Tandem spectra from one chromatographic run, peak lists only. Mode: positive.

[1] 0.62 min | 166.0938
```
* 77.0394 Th / 11
* 79.0541 Th / 8
* 91.0553 Th / 11
* 93.0705 Th / 8
* 95.0500 Th / 7
* 103.0560 Th / 100
* 104.0587 Th / 10
* 105.0485 Th / 11
* 119.0762 Th / 3
* 120.0834 Th / 53
* 121.0858 Th / 9
```

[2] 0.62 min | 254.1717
```
* 98.0601 Th / 4
* 99.0599 Th / 4
* 104.0568 Th / 5
* 125.0742 Th / 6
* 127.0855 Th / 3
* 163.0842 Th / 4
* 166.1345 Th / 4
* 167.1143 Th / 17
* 194.1333 Th / 4
* 195.1151 Th / 100
* 196.1153 Th / 24
* 202.1052 Th / 6
* 234.9570 Th / 3
* 235.1329 Th / 5
* 238.1135 Th / 8
* 252.1128 Th / 4
```

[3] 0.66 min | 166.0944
```
* 77.0401 Th / 19
* 91.0563 Th / 15
* 93.0697 Th / 8
* 95.0507 Th / 11
* 103.0561 Th / 100
* 104.0588 Th / 12
* 105.0479 Th / 11
* 118.0702 Th / 3
* 120.0830 Th / 71
* 121.0868 Th / 10
```

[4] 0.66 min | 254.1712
```
* 70.0672 Th / 10
* 98.0602 Th / 5
* 122.0969 Th / 10
* 125.0704 Th / 4
* 149.1042 Th / 6
* 167.1174 Th / 14
* 168.1332 Th / 6
* 194.1275 Th / 10
* 195.1148 Th / 100
* 196.1213 Th / 21
* 212.0845 Th / 4
* 251.1425 Th / 5
```

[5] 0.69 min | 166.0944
```
* 77.0399 Th / 14
* 79.0552 Th / 5
* 91.0549 Th / 9
* 93.0697 Th / 7
* 95.0504 Th / 7
* 103.0566 Th / 100
* 104.0596 Th / 6
* 105.0482 Th / 16
* 119.0737 Th / 6
* 120.0835 Th / 63
* 121.0877 Th / 11
```

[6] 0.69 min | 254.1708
```
* 70.0672 Th / 5
* 98.0602 Th / 12
* 120.0787 Th / 5
* 125.0738 Th / 11
* 127.0857 Th / 7
* 135.0903 Th / 7
* 154.0716 Th / 6
* 167.1152 Th / 21
* 169.1138 Th / 5
* 178.0992 Th / 7
* 184.9693 Th / 6
* 193.1013 Th / 10
* 194.1454 Th / 8
* 195.1153 Th / 100
* 196.1176 Th / 29
* 197.1190 Th / 6
* 198.9105 Th / 5
* 212.1403 Th / 6
* 235.1430 Th / 6
```

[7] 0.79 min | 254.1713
```
* 70.0617 Th / 8
* 98.0600 Th / 8
* 108.0407 Th / 4
* 124.1139 Th / 4
* 125.0685 Th / 4
* 126.0743 Th / 3
* 139.0900 Th / 3
* 140.0840 Th / 4
* 167.1205 Th / 19
* 168.1161 Th / 3
* 194.1232 Th / 7
* 195.1146 Th / 100
* 196.1152 Th / 21
* 235.9643 Th / 4
```

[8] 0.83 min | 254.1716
```
* 98.0601 Th / 19
* 99.0662 Th / 4
* 122.0984 Th / 4
* 125.0762 Th / 15
* 167.1189 Th / 29
* 168.1203 Th / 4
* 174.7970 Th / 4
* 193.1010 Th / 4
* 194.1327 Th / 7
* 195.1146 Th / 100
* 196.1204 Th / 14
* 202.9760 Th / 5
* 234.9472 Th / 5
* 252.1735 Th / 4
* 254.1705 Th / 5
```

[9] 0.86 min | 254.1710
```
* 81.0403 Th / 7
* 85.0830 Th / 5
* 98.0664 Th / 6
* 123.1006 Th / 6
* 125.0785 Th / 8
* 126.0744 Th / 11
* 167.1183 Th / 22
* 168.1227 Th / 14
* 194.1294 Th / 14
* 195.1127 Th / 100
* 196.1176 Th / 26
* 197.1432 Th / 5
* 213.1438 Th / 4
* 234.9501 Th / 7
* 238.1333 Th / 8
* 240.2527 Th / 5
```

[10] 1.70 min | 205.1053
```
* 69.0625 Th / 10
* 110.0711 Th / 11
* 111.0563 Th / 6
* 115.0552 Th / 5
* 117.0594 Th / 26
* 118.0694 Th / 64
* 119.0680 Th / 7
* 130.0663 Th / 27
* 142.0666 Th / 17
* 142.9428 Th / 13
* 143.0751 Th / 60
* 144.0821 Th / 54
* 146.0597 Th / 100
* 155.0701 Th / 9
* 159.0966 Th / 11
* 161.0963 Th / 10
* 170.0601 Th / 10
* 178.0397 Th / 9
* 188.0594 Th / 14
* 189.0747 Th / 9
```

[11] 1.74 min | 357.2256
```
* 70.0672 Th / 33
* 86.1037 Th / 7
* 98.1107 Th / 7
* 114.1131 Th / 9
* 116.0893 Th / 8
* 117.1010 Th / 10
* 135.1199 Th / 6
* 144.0805 Th / 9
* 147.0752 Th / 46
* 148.0632 Th / 7
* 164.0627 Th / 10
* 173.0824 Th / 7
* 181.0974 Th / 10
* 183.1469 Th / 16
* 185.1617 Th / 15
* 188.0594 Th / 9
* 195.1261 Th / 9
* 202.0511 Th / 7
* 203.0114 Th / 9
* 211.1481 Th / 7
* 213.0511 Th / 7
* 220.0859 Th / 9
* 227.1098 Th / 22
* 228.1102 Th / 10
* 244.1318 Th / 100
* 245.1303 Th / 19
* 246.1374 Th / 14
* 247.1320 Th / 9
```

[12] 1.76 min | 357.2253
```
* 70.0672 Th / 7
* 84.0435 Th / 5
* 86.0988 Th / 18
* 101.0748 Th / 5
* 111.0697 Th / 5
* 116.0731 Th / 5
* 126.0531 Th / 5
* 129.0983 Th / 4
* 130.0502 Th / 44
* 131.1121 Th / 6
* 146.0604 Th / 5
* 147.0749 Th / 48
* 148.0656 Th / 11
* 180.1295 Th / 5
* 183.1514 Th / 11
* 185.1683 Th / 5
* 189.0923 Th / 4
* 211.1203 Th / 4
* 227.1055 Th / 17
* 228.1102 Th / 11
* 229.1573 Th / 5
* 240.1344 Th / 5
* 244.1280 Th / 100
* 245.1280 Th / 8
* 247.1283 Th / 12
* 258.1504 Th / 5
* 269.1306 Th / 5
* 272.0979 Th / 5
```

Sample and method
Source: Pseudomonas aeruginosa
Instrument: microTOF LC
Strain: PA14
Genotype: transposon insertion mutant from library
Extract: ethyl acetate/methanol
Title: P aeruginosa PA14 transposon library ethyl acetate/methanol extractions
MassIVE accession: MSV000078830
